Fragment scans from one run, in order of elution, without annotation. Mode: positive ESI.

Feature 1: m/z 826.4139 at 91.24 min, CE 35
445.405 / 13.0
446.381 / 16.4
463.444 / 23.3
464.399 / 29.6
500.439 / 15.6
517.414 / 15.6
518.431 / 29.9
529.520 / 14.4
574.515 / 15.1
575.469 / 38.2
593.490 / 21.9
611.483 / 14.5
629.482 / 28.9
646.610 / 23.1
647.476 / 100.0
648.502 / 23.0
675.332 / 20.3
680.397 / 15.5
681.414 / 22.4
706.410 / 29.3
724.421 / 23.1
734.334 / 27.6
752.425 / 45.5
753.528 / 12.8
781.521 / 15.2
799.460 / 23.8
809.440 / 93.6
810.474 / 28.7

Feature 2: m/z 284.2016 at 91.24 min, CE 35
106.030 / 9.6
106.983 / 7.3
129.930 / 40.5
130.990 / 13.8
131.964 / 16.2
142.019 / 9.1
143.991 / 9.4
145.077 / 5.5
145.996 / 6.3
157.075 / 7.4
157.994 / 12.6
160.061 / 7.1
162.139 / 9.0
169.987 / 6.7
172.072 / 11.9
173.027 / 9.9
174.000 / 5.6
184.141 / 9.4
186.075 / 6.0
187.053 / 5.7
202.214 / 11.5
228.155 / 6.1
230.289 / 21.4
244.247 / 5.1
257.137 / 48.5
258.285 / 18.3
268.192 / 100.0
269.192 / 14.9

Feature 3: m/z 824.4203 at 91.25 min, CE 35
346.387 / 9.8
445.520 / 22.1
462.521 / 17.6
463.503 / 18.0
499.417 / 10.0
500.394 / 13.5
517.344 / 25.8
574.512 / 31.5
592.550 / 20.4
600.436 / 15.1
610.534 / 10.8
628.523 / 11.7
646.499 / 100.0
672.499 / 29.4
677.466 / 15.6
678.436 / 20.3
685.580 / 11.5
695.516 / 9.0
703.329 / 27.8
721.596 / 17.0
749.563 / 65.0
762.587 / 9.8
767.583 / 12.4
778.438 / 30.0
788.357 / 13.8
796.551 / 31.5
805.722 / 25.7
806.595 / 72.8

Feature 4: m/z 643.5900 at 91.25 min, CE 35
204.021 / 19.7
248.814 / 10.3
270.048 / 12.4
407.343 / 7.3
439.439 / 8.2
446.263 / 10.4
463.227 / 20.7
472.666 / 9.3
478.161 / 17.7
491.159 / 10.3
494.857 / 11.4
503.668 / 10.3
514.627 / 12.4
549.965 / 17.6
573.616 / 11.4
576.814 / 11.4
579.141 / 11.5
583.125 / 12.4
597.651 / 30.0
601.167 / 10.3
610.186 / 9.3
624.763 / 43.7
625.539 / 100.0
626.872 / 12.4
633.885 / 20.8

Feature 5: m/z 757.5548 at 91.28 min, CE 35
274.278 / 6.7
301.033 / 6.7
371.436 / 8.0
447.842 / 6.2
479.483 / 38.6
497.346 / 51.1
501.553 / 40.5
535.865 / 7.3
573.731 / 6.5
582.432 / 7.9
585.795 / 6.7
594.445 / 6.2
609.481 / 40.0
610.268 / 7.9
614.281 / 8.4
652.779 / 6.2
668.236 / 13.0
689.077 / 7.3
695.744 / 6.4
697.460 / 9.5
699.215 / 14.1
716.355 / 7.3
720.417 / 10.2
727.672 / 17.0
728.471 / 15.8
738.459 / 100.0
739.525 / 54.7
740.586 / 17.0

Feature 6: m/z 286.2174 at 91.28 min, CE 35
106.009 / 8.5
106.937 / 8.3
129.943 / 36.0
130.983 / 10.9
132.025 / 17.6
142.067 / 9.6
144.093 / 10.4
145.980 / 5.6
155.998 / 5.3
156.977 / 7.2
158.094 / 11.7
160.099 / 6.4
161.950 / 9.1
170.102 / 8.2
172.082 / 15.2
173.079 / 10.5
174.072 / 5.0
184.075 / 9.6
186.063 / 5.2
198.082 / 4.9
201.126 / 4.7
202.091 / 11.1
228.212 / 5.1
230.272 / 21.5
242.132 / 6.1
257.277 / 28.7
268.193 / 100.0
269.239 / 14.3

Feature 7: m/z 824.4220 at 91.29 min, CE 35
445.397 / 16.5
462.676 / 8.6
463.465 / 24.5
481.476 / 10.9
499.338 / 24.4
517.480 / 17.2
528.394 / 10.0
546.523 / 12.2
574.513 / 35.7
582.648 / 8.0
592.570 / 18.9
610.619 / 11.3
628.408 / 24.7
646.492 / 100.0
672.435 / 15.4
677.668 / 9.1
678.595 / 18.0
685.568 / 8.0
703.348 / 28.8
721.388 / 27.2
731.495 / 24.7
749.538 / 24.0
762.393 / 10.5
768.609 / 15.7
778.462 / 8.2
788.750 / 17.7
796.530 / 39.9
806.431 / 78.9

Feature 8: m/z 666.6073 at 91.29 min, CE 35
191.065 / 11.0
232.151 / 5.8
313.287 / 8.7
321.217 / 6.5
332.134 / 9.5
369.367 / 11.7
397.459 / 6.5
456.013 / 14.6
469.527 / 9.5
489.106 / 14.6
491.165 / 20.6
526.276 / 8.0
551.569 / 12.6
585.981 / 24.1
587.454 / 7.3
595.243 / 11.7
620.100 / 9.5
625.204 / 10.2
630.288 / 14.6
634.360 / 8.0
648.499 / 100.0
649.714 / 33.7

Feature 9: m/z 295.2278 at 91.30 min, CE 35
277.159 / 100.0

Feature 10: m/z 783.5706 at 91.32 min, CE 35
234.847 / 25.7
451.299 / 16.6
461.291 / 18.1
463.653 / 19.6
490.155 / 16.6
500.308 / 18.0
503.372 / 28.7
504.690 / 22.7
505.582 / 25.8
506.474 / 31.5
508.135 / 22.6
521.514 / 22.8
522.606 / 24.3
604.109 / 21.2
612.619 / 15.1
626.361 / 18.2
655.314 / 51.4
660.655 / 18.1
664.676 / 21.2
691.970 / 22.7
694.421 / 24.2
709.407 / 35.3
714.312 / 19.6
735.467 / 36.3
741.692 / 15.1
747.563 / 16.6
765.856 / 100.0
767.136 / 46.9

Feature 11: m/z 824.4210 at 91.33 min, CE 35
346.328 / 7.3
462.230 / 7.8
463.440 / 9.0
481.473 / 10.3
499.455 / 17.6
517.600 / 14.5
528.622 / 9.5
546.496 / 7.5
556.415 / 6.7
574.514 / 28.9
592.381 / 24.0
600.536 / 6.6
628.491 / 28.9
646.448 / 85.3
672.488 / 24.4
678.382 / 12.3
703.492 / 25.8
713.465 / 6.7
721.298 / 19.2
731.484 / 15.1
742.330 / 6.6
749.521 / 46.9
761.934 / 7.7
762.707 / 7.2
778.582 / 7.7
796.588 / 18.8
805.382 / 20.4
806.590 / 100.0

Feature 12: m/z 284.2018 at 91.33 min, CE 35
155.997 / 5.0
156.958 / 12.9
184.014 / 8.5
185.068 / 5.0
186.104 / 8.3
199.170 / 4.1
200.054 / 5.3
242.243 / 4.7
256.208 / 100.0
266.285 / 9.6

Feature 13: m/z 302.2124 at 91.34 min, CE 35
116.991 / 4.2
140.989 / 11.0
155.108 / 9.3
169.071 / 4.1
182.153 / 6.3
186.089 / 6.7
204.141 / 4.3
234.096 / 6.8
242.294 / 9.8
256.215 / 7.7
258.304 / 4.3
259.163 / 4.8
260.236 / 7.9
267.293 / 4.6
284.186 / 100.0

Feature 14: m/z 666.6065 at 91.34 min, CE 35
203.196 / 19.3
285.346 / 11.6
353.816 / 10.6
366.186 / 15.4
425.366 / 24.1
438.387 / 16.4
462.256 / 11.5
463.227 / 20.3
467.264 / 11.5
473.337 / 11.5
487.144 / 18.3
512.280 / 12.5
553.366 / 10.6
568.469 / 9.6
573.499 / 15.5
575.315 / 10.6
601.910 / 14.5
610.274 / 15.4
617.401 / 22.2
624.629 / 23.1
631.294 / 14.4
633.350 / 17.4
634.796 / 31.9
638.075 / 26.1
643.099 / 14.5
647.556 / 30.8
648.563 / 100.0
656.969 / 34.8

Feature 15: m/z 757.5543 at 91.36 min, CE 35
281.107 / 100.0
298.762 / 17.8
325.306 / 25.1
341.066 / 60.4
428.993 / 33.3
430.463 / 15.6
446.674 / 19.8
467.856 / 16.7
479.552 / 34.4
497.314 / 39.6
498.741 / 34.4
501.518 / 99.0
502.879 / 98.9
512.451 / 15.7
548.195 / 19.9
553.371 / 18.8
573.296 / 29.1
607.550 / 14.6
610.192 / 13.6
630.402 / 13.6
639.466 / 17.7
659.524 / 27.5
677.122 / 14.6
699.491 / 17.2
710.514 / 15.7
723.087 / 14.0
739.334 / 63.5
740.533 / 43.8

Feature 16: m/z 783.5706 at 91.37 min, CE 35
310.090 / 22.8
416.266 / 21.1
431.652 / 19.3
446.763 / 58.1
487.360 / 26.4
499.328 / 19.3
501.374 / 26.3
502.611 / 22.8
504.570 / 49.0
519.475 / 17.6
531.497 / 100.0
532.644 / 24.6
569.049 / 31.6
579.533 / 26.3
581.668 / 28.1
599.411 / 47.5
603.481 / 21.3
617.306 / 24.6
631.486 / 26.6
655.309 / 49.5
723.701 / 21.0
738.930 / 35.2
740.468 / 35.1
747.990 / 31.7
765.890 / 91.3
766.955 / 81.9
774.358 / 21.0
779.346 / 22.8

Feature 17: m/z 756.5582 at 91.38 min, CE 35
276.909 / 5.8
287.260 / 5.3
444.425 / 6.2
465.403 / 10.1
520.324 / 5.7
524.672 / 5.8
532.749 / 14.9
536.291 / 6.7
573.867 / 7.2
601.658 / 7.7
613.658 / 5.8
614.427 / 13.4
627.324 / 6.2
643.707 / 22.0
668.906 / 10.6
680.557 / 8.2
695.751 / 6.7
699.842 / 7.2
702.359 / 9.6
709.731 / 8.6
714.546 / 10.0
716.904 / 7.7
720.489 / 8.7
721.372 / 5.7
723.380 / 6.2
724.526 / 9.1
737.478 / 34.7
738.235 / 100.0

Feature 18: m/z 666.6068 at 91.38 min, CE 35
258.152 / 7.9
353.317 / 7.9
389.939 / 9.8
464.183 / 7.9
466.043 / 12.4
484.169 / 20.5
496.815 / 10.7
513.232 / 12.4
537.026 / 12.4
563.407 / 34.5
569.481 / 15.1
578.674 / 8.8
598.194 / 7.9
602.322 / 13.5
609.835 / 17.8
616.681 / 16.8
635.141 / 11.5
635.837 / 12.4
638.215 / 7.9
648.508 / 100.0

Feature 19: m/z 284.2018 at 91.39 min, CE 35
130.034 / 5.1
156.010 / 7.1
157.085 / 20.4
183.964 / 9.9
185.109 / 7.3
186.043 / 11.4
199.135 / 5.1
200.120 / 8.4
242.221 / 8.6
248.268 / 5.0
256.172 / 100.0
266.179 / 13.4

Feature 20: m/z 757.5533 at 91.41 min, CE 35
249.098 / 13.8
265.283 / 16.5
281.181 / 100.0
371.078 / 14.5
393.282 / 10.6
411.183 / 9.2
429.449 / 24.4
458.324 / 8.6
493.692 / 9.2
495.339 / 9.2
497.488 / 70.5
501.424 / 76.6
502.272 / 13.3
503.046 / 19.7
505.494 / 10.6
516.273 / 9.9
546.390 / 9.2
547.391 / 10.7
627.603 / 16.4
628.591 / 20.7
651.453 / 11.9
672.561 / 9.9
675.482 / 11.3
682.690 / 11.2
726.902 / 8.7
739.345 / 37.3
740.166 / 24.6
740.945 / 23.0

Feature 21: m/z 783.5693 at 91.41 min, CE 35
294.078 / 16.2
407.197 / 16.0
431.195 / 26.0
449.654 / 32.2
501.477 / 89.5
506.477 / 12.6
519.455 / 50.7
523.843 / 13.6
533.579 / 14.8
543.029 / 17.3
549.500 / 19.8
599.409 / 22.3
607.024 / 21.0
610.227 / 18.5
610.923 / 13.6
623.642 / 12.5
625.910 / 16.1
631.545 / 13.5
639.507 / 24.8
640.637 / 13.5
643.374 / 18.5
651.595 / 16.1
654.608 / 71.6
655.727 / 12.3
704.817 / 17.3
725.204 / 16.0
730.126 / 14.7
766.543 / 100.0

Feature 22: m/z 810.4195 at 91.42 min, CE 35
310.179 / 5.6
331.173 / 8.1
414.482 / 4.1
500.483 / 7.1
518.216 / 7.5
519.429 / 6.7
541.974 / 4.6
542.581 / 6.0
558.491 / 10.7
612.441 / 16.6
630.558 / 5.3
643.232 / 4.9
648.533 / 5.6
663.544 / 20.2
681.188 / 8.4
689.768 / 10.0
707.137 / 4.2
717.478 / 19.5
735.438 / 9.2
764.430 / 6.3
791.681 / 18.3
792.526 / 100.0

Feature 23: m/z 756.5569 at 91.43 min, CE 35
356.190 / 11.0
399.163 / 26.0
425.414 / 9.0
438.210 / 15.0
471.274 / 18.1
481.503 / 7.0
496.473 / 8.2
533.435 / 15.1
537.568 / 14.0
539.323 / 37.0
561.535 / 16.0
578.294 / 14.0
599.318 / 12.0
609.693 / 14.0
613.648 / 39.4
614.272 / 14.0
625.411 / 16.2
626.653 / 17.4
678.966 / 8.9
693.041 / 31.1
709.480 / 12.0
710.376 / 18.0
717.341 / 19.5
721.711 / 26.1
738.353 / 100.0
741.093 / 9.0

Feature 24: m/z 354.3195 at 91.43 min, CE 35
277.186 / 4.5
295.294 / 5.1
313.288 / 100.0
331.076 / 51.8
336.238 / 11.6

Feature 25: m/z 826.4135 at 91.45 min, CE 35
445.517 / 21.9
463.507 / 33.7
480.475 / 17.7
499.422 / 26.1
517.376 / 28.9
528.596 / 16.8
546.399 / 20.0
556.430 / 19.8
574.468 / 50.7
582.611 / 12.4
592.336 / 42.6
610.577 / 13.4
628.434 / 33.4
646.408 / 100.0
674.482 / 24.0
679.333 / 14.7
680.428 / 26.0
687.467 / 13.2
705.405 / 39.5
723.630 / 14.4
733.530 / 28.4
751.521 / 57.8
769.446 / 14.6
770.447 / 13.4
780.577 / 19.7
798.539 / 30.9
807.572 / 13.9
808.572 / 96.5

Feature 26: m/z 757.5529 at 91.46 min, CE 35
248.809 / 17.2
281.177 / 75.6
298.857 / 22.7
324.970 / 16.1
384.059 / 14.0
418.389 / 14.0
429.337 / 12.9
479.388 / 53.8
480.542 / 26.8
484.081 / 12.9
497.600 / 100.0
501.445 / 86.0
502.907 / 28.0
520.518 / 12.9
541.074 / 19.4
542.344 / 16.2
581.303 / 14.0
603.627 / 12.8
610.145 / 12.0
627.067 / 16.5
659.818 / 18.6
660.826 / 14.0
668.444 / 20.5
695.267 / 19.4
716.374 / 34.4
729.495 / 11.8
739.238 / 52.6
740.674 / 67.7

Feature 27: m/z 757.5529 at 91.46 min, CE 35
213.225 / 11.0
249.096 / 15.0
265.119 / 8.9
280.952 / 15.9
282.170 / 67.9
339.689 / 10.0
342.060 / 11.0
371.801 / 10.9
394.312 / 13.0
414.863 / 33.0
421.138 / 16.0
429.023 / 51.1
498.427 / 38.0
499.602 / 15.0
501.572 / 26.0
559.442 / 11.0
578.601 / 26.1
595.332 / 12.0
597.289 / 10.0
613.527 / 12.0
644.407 / 19.1
661.473 / 7.1
679.689 / 15.0
699.457 / 15.0
718.083 / 10.0
724.746 / 19.2
740.644 / 68.9
741.349 / 100.0

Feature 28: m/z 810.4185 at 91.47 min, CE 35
500.526 / 6.3
501.560 / 5.7
502.542 / 4.2
558.571 / 6.9
610.577 / 4.9
612.549 / 15.6
630.708 / 4.4
645.439 / 4.2
648.651 / 6.4
663.424 / 13.1
671.474 / 4.6
672.589 / 5.6
689.595 / 11.0
716.927 / 6.0
717.613 / 12.2
730.578 / 4.8
735.611 / 16.9
774.642 / 4.7
791.790 / 20.1
792.559 / 100.0

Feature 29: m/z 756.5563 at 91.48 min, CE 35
247.275 / 14.6
260.240 / 11.9
332.320 / 14.5
447.468 / 14.5
454.248 / 18.9
467.569 / 23.0
478.258 / 13.6
524.431 / 13.6
573.167 / 18.9
579.754 / 24.0
593.525 / 13.6
612.267 / 15.4
613.540 / 49.5
625.528 / 24.6
626.431 / 12.8
627.134 / 13.6
649.524 / 12.8
658.511 / 13.7
661.420 / 12.0
671.505 / 19.9
680.319 / 12.8
705.184 / 16.3
711.496 / 12.8
719.666 / 13.6
725.571 / 21.4
734.581 / 13.6
737.883 / 100.0
738.600 / 42.1

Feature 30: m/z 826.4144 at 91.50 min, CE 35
462.505 / 9.3
463.417 / 32.1
481.429 / 10.2
499.487 / 23.4
516.435 / 8.9
517.402 / 25.8
528.359 / 16.7
546.571 / 14.6
556.393 / 12.1
574.500 / 40.8
592.584 / 24.0
600.323 / 9.6
610.536 / 12.5
628.535 / 36.4
646.516 / 95.3
674.391 / 27.4
679.485 / 15.1
680.391 / 33.8
687.367 / 11.6
705.568 / 35.1
723.420 / 20.4
733.504 / 23.6
750.897 / 10.9
751.606 / 42.9
780.503 / 18.3
798.564 / 28.7
807.665 / 13.9
808.497 / 100.0

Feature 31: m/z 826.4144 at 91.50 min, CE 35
445.423 / 15.5
462.412 / 11.6
463.516 / 30.3
499.482 / 23.9
500.346 / 13.0
516.483 / 11.9
517.408 / 23.0
518.535 / 15.1
528.447 / 14.2
574.469 / 48.3
575.449 / 14.0
592.478 / 22.8
628.407 / 33.4
646.408 / 100.0
647.497 / 34.3
674.464 / 18.3
680.509 / 31.0
705.463 / 32.6
706.601 / 19.1
723.440 / 19.9
733.447 / 24.1
751.389 / 43.8
752.421 / 25.8
770.417 / 13.8
780.598 / 18.3
798.536 / 21.3
808.469 / 82.2
809.561 / 42.5

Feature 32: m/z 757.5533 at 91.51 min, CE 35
249.211 / 10.6
262.948 / 10.7
265.217 / 12.2
267.289 / 9.9
281.057 / 54.3
282.214 / 100.0
328.091 / 11.4
355.176 / 11.4
356.253 / 10.6
375.156 / 11.4
414.921 / 9.1
429.063 / 13.6
430.227 / 17.0
487.194 / 15.3
501.882 / 29.6
504.142 / 59.5
537.452 / 12.2
549.746 / 16.8
573.380 / 10.6
593.719 / 10.6
620.651 / 9.9
643.748 / 12.2
685.567 / 28.3
699.356 / 10.7
731.524 / 22.1
740.624 / 30.3
741.661 / 39.7
742.328 / 10.1

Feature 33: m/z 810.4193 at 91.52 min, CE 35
274.154 / 4.2
304.176 / 4.3
385.253 / 4.8
414.330 / 4.7
459.775 / 4.5
483.438 / 4.6
501.653 / 18.6
558.550 / 9.9
568.533 / 5.6
610.544 / 4.1
612.445 / 12.2
630.228 / 11.2
645.441 / 10.1
663.408 / 8.8
681.244 / 4.3
689.536 / 14.6
699.543 / 4.1
717.361 / 28.9
735.353 / 18.5
748.751 / 8.5
774.645 / 11.5
791.553 / 18.7
792.451 / 100.0

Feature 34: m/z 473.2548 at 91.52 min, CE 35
159.029 / 32.4
193.077 / 100.0
201.039 / 43.4
203.177 / 49.1
211.102 / 44.3
217.045 / 43.0
226.051 / 38.5
227.037 / 40.7
245.097 / 93.5
248.135 / 31.0
269.020 / 56.6
271.274 / 52.6
273.164 / 51.3
286.237 / 51.4
287.156 / 44.3
296.312 / 87.7
297.241 / 39.6
311.282 / 42.5
314.184 / 81.9
321.195 / 34.3
339.316 / 54.5
340.344 / 82.2
345.354 / 31.4
363.245 / 66.2
381.241 / 37.3
421.296 / 33.7
445.337 / 43.2
455.454 / 71.6

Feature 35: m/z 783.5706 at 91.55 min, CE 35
247.261 / 36.1
332.202 / 38.8
393.178 / 36.5
453.336 / 39.2
499.303 / 19.3
501.353 / 30.5
503.510 / 100.0
505.575 / 83.0
520.931 / 50.4
544.945 / 24.9
563.196 / 44.6
569.857 / 36.0
598.792 / 24.8
617.527 / 33.3
640.950 / 27.7
641.736 / 24.9
654.581 / 44.5
696.825 / 33.3
715.596 / 73.2
729.866 / 27.7
736.063 / 24.9
739.297 / 50.1
764.635 / 78.4
765.561 / 47.3
766.628 / 19.2

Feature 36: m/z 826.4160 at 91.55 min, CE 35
445.387 / 20.3
462.356 / 11.5
463.493 / 29.4
481.432 / 11.1
499.538 / 21.5
516.527 / 8.9
517.409 / 16.1
518.501 / 9.9
528.447 / 12.0
556.555 / 20.4
568.309 / 8.2
574.551 / 32.3
592.535 / 20.8
628.550 / 38.0
646.449 / 74.4
670.467 / 9.5
674.487 / 21.8
679.692 / 12.6
680.514 / 20.2
705.538 / 30.3
723.498 / 17.2
733.436 / 21.4
751.601 / 52.3
769.501 / 13.4
780.533 / 20.7
798.651 / 19.1
807.724 / 13.3
808.474 / 100.0

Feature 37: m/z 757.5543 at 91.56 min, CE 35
218.146 / 11.5
281.158 / 100.0
282.119 / 40.3
333.675 / 11.6
355.134 / 10.5
377.178 / 13.6
397.336 / 9.6
429.299 / 10.5
430.239 / 31.8
483.705 / 19.3
493.272 / 11.5
497.331 / 21.1
502.589 / 12.5
503.694 / 25.9
527.454 / 19.1
550.019 / 12.5
558.519 / 17.3
576.959 / 9.6
590.623 / 15.4
621.735 / 13.5
622.966 / 11.5
646.243 / 11.8
656.722 / 13.4
673.779 / 9.6
715.662 / 11.7
723.232 / 26.8
740.631 / 19.1
750.805 / 21.2

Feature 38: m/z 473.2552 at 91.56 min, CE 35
158.990 / 51.6
165.100 / 51.4
175.092 / 38.4
185.099 / 69.5
193.080 / 91.0
199.155 / 56.7
203.180 / 53.3
211.130 / 37.8
217.175 / 48.2
227.080 / 40.9
231.139 / 43.7
245.144 / 68.0
255.119 / 59.1
269.315 / 50.8
273.217 / 82.1
286.281 / 53.2
287.248 / 65.1
296.236 / 71.1
297.181 / 68.8
311.270 / 54.2
314.270 / 77.6
315.282 / 43.7
334.980 / 65.6
339.231 / 100.0
340.291 / 89.3
349.271 / 42.3
363.390 / 57.5
455.481 / 68.7

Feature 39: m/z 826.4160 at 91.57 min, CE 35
346.387 / 10.7
445.482 / 19.1
499.394 / 18.1
516.433 / 12.4
517.364 / 35.8
518.454 / 14.7
546.532 / 11.3
556.725 / 10.4
574.490 / 28.0
575.486 / 11.4
592.514 / 17.7
593.482 / 17.0
610.581 / 12.1
628.452 / 19.7
629.460 / 10.9
646.449 / 100.0
647.507 / 29.6
670.433 / 10.6
680.617 / 19.7
705.429 / 32.3
723.556 / 14.4
733.375 / 21.5
751.483 / 42.1
752.398 / 12.5
791.398 / 9.9
798.553 / 19.6
808.496 / 92.4
809.505 / 46.7

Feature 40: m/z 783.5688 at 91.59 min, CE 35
253.029 / 14.4
313.261 / 40.9
439.514 / 26.3
507.195 / 21.1
515.039 / 17.1
519.437 / 18.4
521.479 / 18.4
541.872 / 25.0
556.522 / 15.8
559.108 / 17.1
571.414 / 18.4
582.989 / 29.0
613.658 / 15.8
621.541 / 19.6
641.451 / 19.7
649.751 / 18.4
656.678 / 19.8
692.603 / 23.7
695.574 / 36.7
716.097 / 15.7
722.750 / 36.7
725.841 / 19.8
728.519 / 30.6
732.092 / 14.6
737.165 / 55.4
738.457 / 18.3
764.582 / 100.0
765.702 / 35.4

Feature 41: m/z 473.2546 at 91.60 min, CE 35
157.014 / 33.3
163.059 / 31.2
185.102 / 39.9
193.105 / 73.9
201.223 / 39.9
203.108 / 41.5
226.203 / 32.2
231.246 / 39.0
245.236 / 67.0
247.197 / 57.0
248.150 / 51.0
269.278 / 33.5
273.181 / 66.2
287.213 / 36.1
296.317 / 100.0
297.337 / 54.1
311.321 / 45.5
314.282 / 67.1
315.267 / 52.3
325.132 / 33.0
339.218 / 65.6
340.186 / 74.6
353.259 / 35.1
363.306 / 44.0
367.201 / 47.1
381.332 / 72.6
410.456 / 41.2
454.874 / 34.7

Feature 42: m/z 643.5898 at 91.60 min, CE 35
410.414 / 19.2
421.198 / 14.4
445.255 / 25.8
445.965 / 17.6
449.477 / 30.6
463.514 / 20.9
475.198 / 14.4
486.245 / 14.4
501.073 / 29.0
505.386 / 19.1
511.455 / 12.8
538.090 / 22.5
552.247 / 16.0
583.630 / 27.4
590.157 / 19.3
597.397 / 20.9
599.240 / 17.7
607.744 / 17.7
611.421 / 24.1
615.307 / 25.8
625.130 / 100.0
625.911 / 62.6
626.512 / 32.2

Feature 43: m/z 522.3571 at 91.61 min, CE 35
184.009 / 38.6
337.340 / 4.3
504.419 / 100.0

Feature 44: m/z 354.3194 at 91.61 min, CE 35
295.240 / 7.0
313.185 / 100.0
331.055 / 48.3
336.382 / 7.7

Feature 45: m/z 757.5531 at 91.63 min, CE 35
253.020 / 8.7
325.362 / 21.9
355.081 / 9.6
366.195 / 9.6
479.471 / 35.1
497.658 / 29.1
501.335 / 100.0
528.413 / 12.3
532.152 / 10.5
535.292 / 17.6
543.448 / 15.0
575.443 / 9.7
578.950 / 8.8
581.030 / 13.2
614.773 / 28.0
625.725 / 11.4
627.584 / 11.4
636.699 / 10.5
645.647 / 11.4
659.754 / 25.5
681.277 / 25.7
712.437 / 7.9
721.990 / 22.3
724.759 / 9.6
734.947 / 10.5
738.249 / 97.3
739.443 / 61.4
741.332 / 13.3

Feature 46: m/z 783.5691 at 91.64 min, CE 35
297.072 / 35.6
325.233 / 31.4
365.125 / 41.7
419.504 / 44.0
464.566 / 48.0
497.363 / 29.3
503.595 / 29.3
509.699 / 27.2
519.452 / 56.5
558.882 / 29.2
582.759 / 46.1
584.438 / 37.7
586.698 / 39.7
599.747 / 45.0
642.095 / 31.4
646.089 / 29.8
654.397 / 60.6
676.562 / 25.0
680.259 / 33.5
684.527 / 64.6
701.162 / 29.3
717.801 / 25.0
722.189 / 46.1
729.537 / 27.1
735.749 / 23.0
747.479 / 99.6
764.490 / 37.7
765.503 / 100.0

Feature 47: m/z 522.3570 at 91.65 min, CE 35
184.056 / 34.8
504.479 / 100.0

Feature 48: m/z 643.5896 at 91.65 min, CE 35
222.811 / 11.6
289.220 / 9.0
310.860 / 9.9
331.779 / 9.9
372.163 / 13.3
401.474 / 9.2
403.185 / 9.1
407.318 / 10.8
414.498 / 7.4
415.236 / 22.2
417.369 / 12.4
439.304 / 9.0
471.077 / 7.4
493.034 / 14.9
497.527 / 10.7
499.209 / 9.9
514.563 / 12.4
518.949 / 8.2
545.313 / 12.4
547.790 / 10.7
559.706 / 11.5
573.029 / 8.2
579.317 / 8.2
599.431 / 12.4
607.129 / 12.4
613.194 / 9.9
625.540 / 100.0
626.605 / 14.1

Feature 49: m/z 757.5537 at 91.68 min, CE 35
274.078 / 28.5
427.366 / 10.3
441.120 / 18.1
449.342 / 13.0
476.538 / 14.7
479.414 / 49.8
496.690 / 19.6
497.372 / 78.7
501.374 / 68.1
519.604 / 24.1
559.556 / 16.4
573.561 / 12.2
579.163 / 24.3
595.926 / 14.7
615.550 / 12.0
626.500 / 9.5
644.829 / 11.2
677.811 / 12.9
684.959 / 27.7
695.432 / 13.8
707.503 / 13.8
710.387 / 26.8
711.470 / 25.9
713.734 / 12.9
727.664 / 14.0
738.656 / 100.0
739.428 / 56.5
740.994 / 11.2

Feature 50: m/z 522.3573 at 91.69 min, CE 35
184.035 / 36.2
504.498 / 100.0

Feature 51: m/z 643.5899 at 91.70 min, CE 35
250.959 / 11.9
255.162 / 13.2
265.311 / 22.8
269.182 / 14.4
324.966 / 16.7
349.020 / 16.8
371.902 / 20.4
380.825 / 10.7
388.948 / 15.6
475.376 / 32.4
481.237 / 25.2
488.559 / 13.2
503.852 / 13.2
541.524 / 14.4
567.585 / 13.2
570.339 / 15.6
575.449 / 33.7
578.412 / 14.4
583.530 / 34.8
584.397 / 21.6
585.214 / 29.0
591.728 / 26.9
599.467 / 21.6
606.772 / 14.4
607.976 / 13.4
608.654 / 19.2
625.479 / 100.0
634.782 / 18.0

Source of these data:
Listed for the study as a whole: Petroselinum crispum, blank sample
Acquired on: LTQ-FT (Thermo Fisher Scientific)
Run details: tissue: root; treatment: cultivation shelf grown, 34S labeled; cultivar: Paramount; organism: Petroselinum crispum
Project: LC-MS analysis of parsley
